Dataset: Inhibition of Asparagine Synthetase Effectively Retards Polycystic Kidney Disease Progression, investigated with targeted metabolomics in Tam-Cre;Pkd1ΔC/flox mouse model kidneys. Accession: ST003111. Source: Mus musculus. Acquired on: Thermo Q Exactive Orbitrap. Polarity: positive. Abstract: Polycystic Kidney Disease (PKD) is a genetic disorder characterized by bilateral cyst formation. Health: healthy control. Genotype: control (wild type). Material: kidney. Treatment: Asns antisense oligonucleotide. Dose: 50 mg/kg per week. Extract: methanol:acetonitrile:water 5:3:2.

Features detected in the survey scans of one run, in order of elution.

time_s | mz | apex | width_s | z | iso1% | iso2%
135 | 583.130 | 2.0e5 | 2 | 2 | 100 | -
135 | 784.520 | 1.5e5 | 3 | 3 | 130 | -
135 | 764.523 | 1.6e6 | 7 | 1 | 47 | -
135 | 526.293 | 1.3e6 | 2 | 1 | 32 | -
135 | 110.071 | 1.3e6 | 6 | - | - | -
135 | 101.071 | 8.7e5 | 5 | - | - | -
135 | 101.035 | 8.2e5 | 1 | - | - | -
135 | 126.103 | 7.4e5 | 2 | - | - | -
135 | 748.528 | 4.0e5 | 18 | 1 | 56 | -
135 | 740.494 | 3.2e5 | 3 | 1 | 39 | -
135 | 444.368 | 3.2e5 | 3 | 1 | 40 | -
135 | 561.870 | 2.9e5 | 2 | 2 | 42 | -
135 | 741.162 | 2.6e5 | 3 | - | - | -
135 | 100.040 | 2.4e5 | 4 | - | - | -
135 | 560.129 | 2.2e5 | 3 | - | - | -
135 | 155.129 | 2.1e5 | 5 | - | - | -
135 | 299.258 | 2.1e5 | 1 | - | - | -
135 | 281.247 | 1.8e5 | 1 | - | - | -
135 | 409.724 | 1.7e5 | 5 | 2 | 48 | -
135 | 756.820 | 1.5e5 | 2 | 3 | 124 | -
135 | 115.087 | 1.4e5 | 5 | - | - | -
135 | 771.496 | 1.3e5 | 3 | 3 | 97 | -
135 | 593.650 | 1.2e5 | 3 | - | - | -
136 | 167.070 | 1.2e6 | 2 | - | - | -
136 | 790.539 | 1.0e6 | 14 | 1 | 48 | 17
136 | 87.092 | 9.3e5 | 2 | - | - | -
136 | 128.118 | 7.7e5 | 3 | - | - | -
136 | 97.076 | 7.7e5 | 4 | - | - | -
136 | 111.092 | 6.0e5 | 3 | - | - | -
136 | 559.393 | 5.8e5 | 2 | 2 | 55 | -
136 | 112.087 | 4.6e5 | 2 | - | - | -
136 | 193.122 | 3.4e5 | 1 | - | - | -
136 | 138.103 | 2.1e5 | 5 | - | - | -
136 | 70.065 | 1.3e5 | 6 | - | - | -
136 | 117.066 | 1.3e5 | 9 | - | - | -
136 | 109.076 | 1.2e5 | 6 | - | - | -
136 | 274.184 | 1.3e5 | 2 | - | - | -
136 | 537.379 | 9.8e5 | 2 | 2 | 49 | -
136 | 182.009 | 8.0e5 | 1 | - | - | -
136 | 539.857 | 4.3e5 | 2 | 2 | 48 | -
136 | 740.828 | 3.6e5 | 3 | - | - | -
136 | 742.145 | 1.8e5 | 3 | 3 | 148 | -
136 | 167.129 | 1.5e5 | 7 | - | - | -
136 | 422.732 | 1.2e5 | 7 | - | - | -
136 | 515.366 | 1.7e6 | 1 | 2 | 55 | -
136 | 517.844 | 5.6e5 | 2 | 2 | 59 | -
136 | 725.818 | 4.7e5 | 3 | 3 | 110 | -
136 | 476.373 | 4.5e5 | 4 | 1 | 37 | -
136 | 712.794 | 3.5e5 | 2 | 3 | 107 | -
136 | 559.878 | 3.2e5 | 2 | 2 | 47 | -
136 | 402.358 | 3.1e5 | 3 | - | - | -
136 | 539.104 | 3.1e5 | 1 | - | - | -
136 | 549.123 | 2.6e5 | 2 | 2 | 34 | -
136 | 609.379 | 2.4e5 | 1 | - | - | -
136 | 149.082 | 2.3e5 | 5 | - | - | -
136 | 727.470 | 2.0e5 | 3 | 3 | 141 | -
136 | 561.117 | 1.9e5 | 3 | - | - | -
136 | 206.096 | 1.8e5 | 1 | - | - | -
136 | 631.393 | 1.5e5 | 1 | - | - | -
136 | 684.956 | 1.5e5 | 3 | - | - | -
136 | 593.944 | 1.2e5 | 4 | - | - | -
136 | 528.866 | 1.1e5 | 1 | - | - | -
137 | 495.831 | 8.4e5 | 2 | 2 | 44 | -
137 | 696.467 | 8.2e5 | 2 | 3 | 116 | -
137 | 711.142 | 6.3e5 | 2 | 3 | 101 | -
137 | 698.119 | 4.3e5 | 2 | 3 | 105 | -
137 | 462.827 | 3.3e5 | 2 | 2 | 40 | -
137 | 114.074 | 2.7e5 | 4 | - | - | -
137 | 550.361 | 2.6e5 | 2 | - | - | -
137 | 587.366 | 2.5e5 | 1 | - | - | -
137 | 548.872 | 2.2e5 | 3 | 2 | 101 | -
137 | 550.111 | 2.1e5 | 2 | 2 | 65 | -
137 | 506.853 | 2.1e5 | 2 | 2 | 67 | -
137 | 129.066 | 1.8e5 | 9 | - | - | -
137 | 537.865 | 1.7e5 | 1 | - | - | -
137 | 539.355 | 1.5e5 | 2 | - | - | -
137 | 685.944 | 1.4e5 | 3 | - | - | -
137 | 72.081 | 1.2e5 | 5 | - | - | -
137 | 476.295 | 1.1e5 | 1 | - | - | -
137 | 681.792 | 8.7e5 | 2 | 3 | 103 | -
137 | 683.444 | 4.1e5 | 2 | 3 | 120 | -
137 | 484.840 | 2.7e5 | 1 | 2 | 57 | -
137 | 567.831 | 1.9e5 | 1 | - | - | -
137 | 473.818 | 1.1e6 | 1 | 2 | 45 | -
137 | 668.768 | 4.4e5 | 3 | 3 | 111 | -
137 | 565.353 | 4.3e5 | 1 | 2 | 54 | -
137 | 440.814 | 2.7e5 | 3 | - | - | -
137 | 664.104 | 1.7e5 | 1 | 3 | 79 | -
137 | 125.071 | 1.6e5 | 5 | - | - | -
137 | 924.647 | 1.6e5 | 2 | - | - | -
137 | 670.420 | 1.2e5 | 1 | 3 | 127 | -
137 | 142.098 | 1.2e5 | 3 | - | - | -
137 | 665.421 | 1.2e5 | 1 | - | - | -
137 | 140.082 | 1.7e6 | 3 | 1 | 6 | -
137 | 123.079 | 8.4e5 | 3 | - | - | -
137 | 880.621 | 3.7e5 | 2 | 1 | 47 | -
137 | 663.931 | 2.1e5 | 2 | 2 | 63 | -
137 | 663.680 | 1.7e5 | 2 | 2 | 95 | -
137 | 96.056 | 1.6e5 | 4 | - | - | -
137 | 545.818 | 1.6e5 | 1 | - | - | -
137 | 197.103 | 1.1e5 | 2 | - | - | -
138 | 652.441 | 1.2e6 | 2 | 3 | 103 | -
138 | 637.765 | 1.1e6 | 2 | 3 | 100 | -
138 | 451.805 | 1.1e6 | 2 | 2 | 54 | -
138 | 667.116 | 1.0e6 | 2 | 3 | 82 | -
138 | 639.417 | 4.7e5 | 3 | 3 | 118 | -
138 | 543.340 | 4.6e5 | 1 | 2 | 54 | -
138 | 654.093 | 4.4e5 | 2 | 3 | 108 | -
138 | 651.685 | 4.3e5 | 2 | - | - | -
138 | 640.930 | 4.1e5 | 4 | - | - | -
138 | 662.692 | 4.1e5 | 1 | - | - | -
138 | 521.327 | 4.0e5 | 1 | 2 | 62 | -
138 | 673.699 | 3.3e5 | 2 | - | - | -
138 | 634.753 | 3.3e5 | 1 | - | - | -
138 | 640.429 | 3.2e5 | 2 | - | - | -
138 | 662.441 | 2.9e5 | 2 | 2 | 74 | -
138 | 651.435 | 2.1e5 | 2 | - | - | -
138 | 571.429 | 2.0e5 | 4 | 2 | 75 | -
138 | 499.314 | 2.0e5 | 1 | - | - | -
138 | 649.094 | 1.9e5 | 1 | - | - | -
138 | 641.069 | 1.6e5 | 1 | 3 | 67 | -
138 | 108.068 | 1.4e5 | 4 | - | - | -
138 | 652.187 | 1.3e5 | 2 | - | - | -
138 | 82.048 | 1.3e5 | 5 | - | - | -
138 | 427.361 | 1.8e6 | 4 | - | - | -
138 | 427.314 | 1.6e6 | 1 | 2 | 51 | -
138 | 623.090 | 1.2e6 | 2 | 3 | 91 | -
138 | 429.792 | 1.1e6 | 2 | 2 | 47 | -
138 | 836.594 | 9.0e5 | 2 | 1 | 46 | -
138 | 624.742 | 5.4e5 | 2 | 3 | 86 | -
138 | 640.679 | 4.9e5 | 2 | - | - | -
138 | 629.672 | 4.7e5 | 3 | 2 | 48 | -
138 | 618.666 | 4.5e5 | 3 | 2 | 66 | -
138 | 629.422 | 4.2e5 | 3 | 2 | 83 | -
138 | 630.911 | 4.0e5 | 2 | 2 | 60 | -
138 | 619.743 | 3.6e5 | 1 | 3 | 100 | -
138 | 652.674 | 3.5e5 | 1 | 2 | 57 | -
138 | 651.937 | 3.4e5 | 2 | - | - | -
138 | 652.924 | 3.2e5 | 3 | - | - | -
138 | 641.918 | 3.2e5 | 3 | - | - | -
138 | 418.801 | 3.1e5 | 2 | - | - | -
138 | 621.395 | 2.8e5 | 2 | - | - | -
138 | 833.218 | 2.8e5 | 2 | - | - | -
138 | 673.949 | 1.9e5 | 2 | - | - | -
138 | 833.552 | 1.9e5 | 3 | - | - | -
138 | 641.181 | 1.8e5 | 2 | - | - | -
138 | 111.522 | 1.8e5 | 4 | - | - | -
138 | 432.269 | 1.8e5 | 1 | - | - | -
138 | 636.070 | 1.7e5 | 1 | - | - | -
138 | 675.188 | 1.5e5 | 3 | - | - | -
138 | 841.550 | 1.4e5 | 1 | - | - | -
138 | 602.448 | 1.4e5 | 4 | - | - | -
138 | 948.133 | 1.2e5 | 2 | - | - | -
138 | 792.569 | 1.4e6 | 2 | 1 | 39 | 10
138 | 610.066 | 4.6e5 | 3 | 3 | 107 | -
138 | 407.778 | 3.7e5 | 2 | - | - | -
138 | 605.067 | 3.6e5 | 2 | 3 | 104 | -
138 | 517.353 | 3.6e5 | 1 | - | - | -
138 | 631.162 | 2.8e5 | 3 | - | - | -
138 | 176.106 | 2.7e5 | 4 | - | - | -
138 | 96.068 | 2.3e5 | 6 | - | - | -
138 | 558.421 | 1.4e5 | 2 | - | - | -
138 | 135.079 | 1.3e5 | 5 | - | - | -
138 | 90.008 | 1.3e5 | 7 | - | - | -
138 | 608.414 | 9.1e5 | 3 | 3 | 104 | -
138 | 179.093 | 6.8e5 | 3 | - | - | -
138 | 608.647 | 3.7e5 | 3 | - | - | -
138 | 797.524 | 3.4e5 | 2 | - | - | -
138 | 166.097 | 3.0e5 | 4 | - | - | -
138 | 818.877 | 2.8e5 | 2 | - | - | -
138 | 641.667 | 2.3e5 | 2 | 2 | 105 | -
138 | 202.109 | 2.2e5 | 4 | - | - | -
138 | 819.211 | 2.0e5 | 2 | - | - | -
138 | 606.719 | 1.9e5 | 1 | 3 | 112 | -
138 | 881.593 | 1.8e5 | 2 | - | - | -
138 | 903.605 | 1.7e5 | 2 | 2 | 83 | -
138 | 91.054 | 1.6e5 | 5 | - | - | -
138 | 925.618 | 1.3e5 | 2 | - | - | -
138 | 83.083 | 1.1e5 | 3 | - | - | -
139 | 593.739 | 8.8e5 | 2 | 3 | 73 | -
139 | 495.340 | 5.8e5 | 1 | 2 | 69 | -
139 | 607.659 | 5.6e5 | 3 | - | - | -
139 | 709.471 | 5.4e5 | 2 | 1 | 45 | -
139 | 580.715 | 4.8e5 | 2 | 3 | 78 | -
139 | 618.415 | 4.8e5 | 3 | 2 | 69 | -
139 | 753.497 | 4.6e5 | 1 | 1 | 41 | -
139 | 619.905 | 4.4e5 | 3 | - | - | -
139 | 608.898 | 4.3e5 | 3 | 2 | 48 | -
139 | 590.727 | 3.2e5 | 2 | 3 | 67 | -
139 | 803.867 | 2.7e5 | 4 | 3 | 136 | -
139 | 100.063 | 2.7e5 | 8 | - | - | -
139 | 98.071 | 2.6e5 | 5 | - | - | -
139 | 791.178 | 2.4e5 | 2 | - | - | -
139 | 592.044 | 2.2e5 | 1 | 3 | 93 | -
139 | 470.369 | 2.1e5 | 1 | - | - | -
139 | 805.518 | 2.0e5 | 2 | - | - | -
139 | 498.319 | 1.6e5 | 1 | - | - | -
139 | 833.887 | 1.5e5 | 3 | - | - | -
139 | 725.445 | 1.4e5 | 1 | - | - | -
139 | 148.087 | 1.4e5 | 4 | - | - | -
139 | 131.082 | 1.4e5 | 8 | - | - | -
139 | 138.066 | 1.4e5 | 7 | - | - | -
139 | 820.194 | 1.2e5 | 2 | - | - | -
139 | 612.053 | 1.2e5 | 1 | - | - | -
139 | 595.391 | 5.1e5 | 3 | 3 | 118 | -
139 | 475.805 | 4.4e5 | 1 | - | - | -
139 | 630.661 | 3.7e5 | 3 | - | - | -
139 | 577.369 | 3.3e5 | 2 | 3 | 59 | -
139 | 621.143 | 1.5e5 | 2 | - | - | -
139 | 473.327 | 8.7e5 | 1 | 2 | 60 | -
139 | 596.653 | 6.6e5 | 2 | 2 | 44 | -
139 | 110.522 | 5.1e5 | 4 | - | - | -
139 | 596.402 | 5.1e5 | 2 | 2 | 106 | -
139 | 607.409 | 4.7e5 | 3 | 2 | 87 | -
139 | 575.717 | 3.9e5 | 2 | 3 | 95 | -
139 | 562.693 | 2.9e5 | 2 | 3 | 92 | -
139 | 619.654 | 2.6e5 | 4 | 2 | 100 | -
139 | 549.416 | 2.4e5 | 4 | 2 | 46 | -
139 | 610.137 | 1.6e5 | 2 | - | - | -
139 | 598.880 | 1.6e5 | 2 | - | - | -
139 | 767.498 | 1.4e5 | 1 | - | - | -
140 | 678.442 | 9.2e5 | 2 | 1 | 48 | -
140 | 453.792 | 6.8e5 | 1 | 2 | 53 | -
140 | 579.064 | 6.2e5 | 3 | 3 | 100 | -
140 | 585.395 | 5.7e5 | 2 | 2 | 107 | -
140 | 722.468 | 5.6e5 | 2 | 1 | 38 | -
140 | 597.892 | 5.3e5 | 3 | 2 | 47 | -
140 | 665.445 | 5.3e5 | 2 | 1 | 43 | -
140 | 561.041 | 5.1e5 | 2 | 3 | 109 | -
140 | 884.595 | 4.4e5 | 1 | - | - | -
140 | 451.314 | 4.1e5 | 1 | - | - | -
140 | 546.700 | 3.7e5 | 1 | - | - | -
140 | 609.149 | 2.8e5 | 3 | - | - | -
140 | 599.130 | 2.7e5 | 3 | - | - | -
140 | 608.161 | 2.7e5 | 3 | - | - | -
140 | 832.545 | 2.3e5 | 2 | 2 | 85 | -
140 | 588.124 | 2.1e5 | 3 | - | - | -
140 | 587.873 | 2.0e5 | 2 | 2 | 69 | -
140 | 727.424 | 1.9e5 | 1 | - | - | -
140 | 859.579 | 1.5e5 | 2 | - | - | -
140 | 278.610 | 1.4e5 | 2 | - | - | -
140 | 524.275 | 1.4e5 | 2 | - | - | -
140 | 590.390 | 1.6e6 | 2 | 1 | 33 | 9
140 | 634.416 | 1.3e6 | 2 | 1 | 35 | 9
140 | 840.568 | 1.3e6 | 1 | 1 | 43 | -
140 | 526.293 | 1.1e6 | 2 | 1 | 33 | -
140 | 182.985 | 8.1e5 | 29 | - | - | -
140 | 563.633 | 7.4e5 | 2 | - | - | -
140 | 585.646 | 7.2e5 | 2 | 2 | 46 | -
140 | 564.388 | 6.9e5 | 2 | 3 | 87 | -
140 | 586.885 | 6.8e5 | 2 | - | - | -
140 | 574.389 | 6.6e5 | 2 | 2 | 65 | -
140 | 621.419 | 6.5e5 | 2 | 1 | 41 | -
140 | 575.878 | 6.4e5 | 2 | 2 | 44 | -
140 | 574.640 | 6.1e5 | 2 | 2 | 36 | -
140 | 549.713 | 5.9e5 | 2 | 3 | 75 | -
140 | 759.841 | 5.7e5 | 2 | 3 | 132 | -
140 | 566.040 | 5.6e5 | 1 | 3 | 85 | -
140 | 575.628 | 5.5e5 | 2 | 2 | 79 | -
140 | 586.634 | 5.2e5 | 2 | 2 | 81 | -
140 | 639.372 | 5.0e5 | 1 | - | - | -
140 | 597.641 | 4.5e5 | 3 | 2 | 81 | -
140 | 774.516 | 4.4e5 | 2 | 3 | 147 | -
140 | 563.884 | 4.0e5 | 3 | - | - | -
140 | 683.398 | 3.5e5 | 1 | - | - | -
140 | 761.492 | 3.4e5 | 2 | 3 | 120 | -
140 | 845.523 | 3.3e5 | 1 | - | - | -
140 | 789.192 | 3.1e5 | 3 | 3 | 194 | -
140 | 548.017 | 2.9e5 | 2 | 3 | 97 | -
140 | 428.364 | 2.6e5 | 4 | - | - | -
140 | 837.566 | 2.5e5 | 2 | 2 | 82 | -
140 | 810.533 | 2.3e5 | 1 | 2 | 129 | -
140 | 815.552 | 2.3e5 | 3 | 2 | 96 | -
140 | 596.060 | 2.0e5 | 3 | - | - | -
140 | 382.316 | 1.9e5 | 4 | - | - | -
140 | 587.386 | 1.9e5 | 2 | - | - | -
140 | 338.290 | 1.5e5 | 4 | - | - | -
140 | 466.329 | 1.4e5 | 7 | - | - | -
140 | 502.338 | 1.7e6 | 2 | 1 | 36 | -
140 | 463.267 | 1.3e6 | 1 | 1 | 26 | -
140 | 730.490 | 1.3e6 | 2 | 3 | 87 | -
140 | 458.311 | 1.1e6 | 1 | 1 | 19 | -
140 | 507.293 | 1.0e6 | 2 | 1 | 30 | -
140 | 788.522 | 7.8e5 | 2 | 1 | 78 | -
140 | 801.497 | 7.2e5 | 1 | - | - | -
140 | 595.346 | 7.1e5 | 2 | 1 | 26 | -
140 | 564.872 | 6.7e5 | 2 | - | - | -
140 | 577.392 | 6.1e5 | 2 | 1 | 36 | 100
140 | 419.240 | 5.7e5 | 1 | - | - | -
140 | 414.285 | 5.3e5 | 1 | - | - | -
140 | 746.817 | 5.3e5 | 2 | 3 | 100 | -
140 | 533.342 | 4.1e5 | 1 | 3 | 72 | -
140 | 551.365 | 3.9e5 | 3 | 3 | 74 | -
140 | 789.021 | 3.6e5 | 2 | - | - | -
140 | 520.362 | 3.5e5 | 2 | 3 | 81 | -
140 | 577.117 | 3.3e5 | 1 | - | - | -
140 | 776.168 | 2.9e5 | 2 | 3 | 107 | -
140 | 536.689 | 2.9e5 | 2 | 3 | 85 | -
140 | 716.438 | 2.8e5 | 1 | - | - | -
140 | 531.690 | 2.7e5 | 1 | 3 | 90 | -
140 | 332.341 | 2.6e5 | 4 | - | - | -
140 | 793.541 | 2.6e5 | 2 | 2 | 117 | -
140 | 576.866 | 2.6e5 | 2 | - | - | -
140 | 565.860 | 2.5e5 | 2 | - | - | -
140 | 564.134 | 2.1e5 | 2 | - | - | -
140 | 717.152 | 1.9e5 | 2 | - | - | -
140 | 748.803 | 1.7e5 | 2 | - | - | -
140 | 695.464 | 1.5e5 | 3 | - | - | -
140 | 796.017 | 1.4e5 | 1 | - | - | -
140 | 551.319 | 7.4e5 | 2 | 1 | 31 | -
140 | 745.165 | 7.3e5 | 2 | 3 | 126 | -
140 | 553.865 | 4.9e5 | 2 | - | - | -
140 | 766.506 | 4.6e5 | 1 | 2 | 98 | -
140 | 535.037 | 4.4e5 | 2 | 3 | 69 | -
140 | 267.172 | 3.8e5 | 1 | - | - | -
140 | 544.098 | 2.3e5 | 2 | - | - | -
140 | 566.111 | 2.1e5 | 3 | - | - | -
140 | 518.666 | 1.8e5 | 1 | - | - | -
140 | 522.014 | 1.8e5 | 3 | - | - | -
140 | 733.145 | 1.6e5 | 2 | - | - | -
140 | 768.983 | 1.6e5 | 1 | - | - | -
141 | 757.471 | 1.0e6 | 1 | 1 | 45 | -
141 | 732.142 | 5.9e5 | 2 | 3 | 127 | -
141 | 744.493 | 5.7e5 | 2 | 2 | 69 | -
141 | 564.621 | 5.4e5 | 2 | 2 | 72 | -
141 | 553.615 | 5.3e5 | 2 | 2 | 57 | -
141 | 552.626 | 4.9e5 | 2 | - | - | -
141 | 533.366 | 4.8e5 | 2 | 1 | 31 | -
141 | 552.376 | 4.2e5 | 2 | 2 | 75 | -
141 | 541.620 | 3.8e5 | 1 | - | - | -
141 | 235.169 | 2.7e5 | 1 | - | - | -
141 | 771.526 | 2.4e5 | 3 | 2 | 85 | -
141 | 555.104 | 2.2e5 | 2 | - | - | -
141 | 205.017 | 1.5e5 | 22 | - | - | -
141 | 506.021 | 1.3e5 | 2 | - | - | -
141 | 746.502 | 1.2e5 | 2 | - | - | -
141 | 713.445 | 1.7e6 | 1 | 1 | 36 | -
141 | 484.384 | 1.2e6 | 2 | 1 | 26 | -
141 | 542.859 | 4.5e5 | 2 | - | - | -
141 | 563.382 | 4.3e5 | 3 | - | - | -
141 | 732.811 | 4.1e5 | 3 | - | - | -
141 | 489.340 | 3.5e5 | 2 | - | - | -
141 | 749.513 | 2.4e5 | 3 | 2 | 122 | -
141 | 689.767 | 2.3e5 | 3 | - | - | -
141 | 746.971 | 2.1e5 | 1 | - | - | -
141 | 541.369 | 2.0e5 | 3 | - | - | -
141 | 724.957 | 1.9e5 | 2 | 2 | 104 | -
141 | 554.853 | 1.7e5 | 3 | - | - | -
141 | 729.978 | 1.4e5 | 2 | - | - | -
141 | 719.118 | 1.4e5 | 2 | 3 | 104 | -
141 | 686.798 | 1.5e6 | 3 | - | - | -
141 | 701.139 | 1.3e6 | 2 | 3 | 105 | -
141 | 715.815 | 1.1e6 | 2 | 3 | 122 | -
141 | 688.116 | 9.8e5 | 2 | 1 | 27 | -
141 | 702.791 | 7.8e5 | 3 | 3 | 107 | -
141 | 717.466 | 6.7e5 | 3 | 3 | 110 | -
141 | 722.480 | 5.2e5 | 1 | 2 | 80 | -
141 | 687.467 | 4.8e5 | 2 | - | - | -
141 | 78.722 | 4.0e5 | 1 | - | - | -
141 | 542.608 | 3.9e5 | 2 | 2 | 107 | -
141 | 727.500 | 3.0e5 | 4 | 2 | 70 | -
141 | 300.290 | 2.4e5 | 3 | - | - | -
141 | 543.847 | 2.1e5 | 2 | - | - | -
141 | 531.601 | 1.7e5 | 4 | - | - | -
141 | 507.673 | 1.6e5 | 1 | - | - | -
141 | 691.463 | 1.1e5 | 1 | - | - | -
141 | 440.358 | 1.2e6 | 2 | 1 | 29 | -
141 | 73.830 | 7.3e5 | 1 | - | - | -
141 | 445.314 | 4.9e5 | 2 | 1 | 20 | -
141 | 700.466 | 4.8e5 | 2 | 2 | 80 | -
141 | 162.104 | 3.8e5 | 1 | - | - | -
141 | 685.393 | 3.8e5 | 1 | - | - | -
141 | 198.185 | 3.2e5 | 1 | - | - | -
141 | 73.941 | 2.6e5 | 1 | - | - | -
141 | 417.345 | 2.6e5 | 1 | - | - | -
141 | 705.487 | 2.1e5 | 3 | - | - | -
142 | 316.248 | 4.0e5 | 1 | - | - | -
142 | 690.102 | 1.9e5 | 4 | - | - | -
142 | 671.788 | 1.4e6 | 3 | 3 | 119 | -
142 | 68.938 | 9.3e5 | 1 | - | - | -
142 | 688.450 | 9.2e5 | 3 | 3 | 67 | -
142 | 678.453 | 5.1e5 | 2 | 2 | 72 | -
142 | 641.367 | 4.7e5 | 1 | - | - | -
142 | 379.305 | 3.9e5 | 2 | - | - | -
142 | 69.049 | 3.3e5 | 1 | - | - | -
142 | 648.468 | 2.8e5 | 1 | - | - | -
142 | 424.363 | 2.7e5 | 2 | - | - | -
142 | 696.801 | 2.5e5 | 1 | - | - | -
142 | 603.411 | 2.3e5 | 1 | - | - | -
142 | 680.931 | 2.2e5 | 1 | 2 | 57 | -
142 | 704.443 | 1.9e5 | 2 | 3 | 99 | -
142 | 651.772 | 1.8e5 | 2 | - | - | -
142 | 686.464 | 1.4e6 | 3 | - | - | -
142 | 658.765 | 1.3e6 | 2 | 3 | 98 | -
142 | 673.440 | 1.1e6 | 2 | 3 | 118 | -
142 | 308.280 | 1.0e6 | 2 | 1 | 19 | -
142 | 687.132 | 8.9e5 | 3 | - | - | -
142 | 597.340 | 8.8e5 | 1 | 1 | 28 | -
142 | 291.253 | 8.0e5 | 2 | - | - | -
142 | 380.337 | 6.8e5 | 2 | 1 | 20 | -
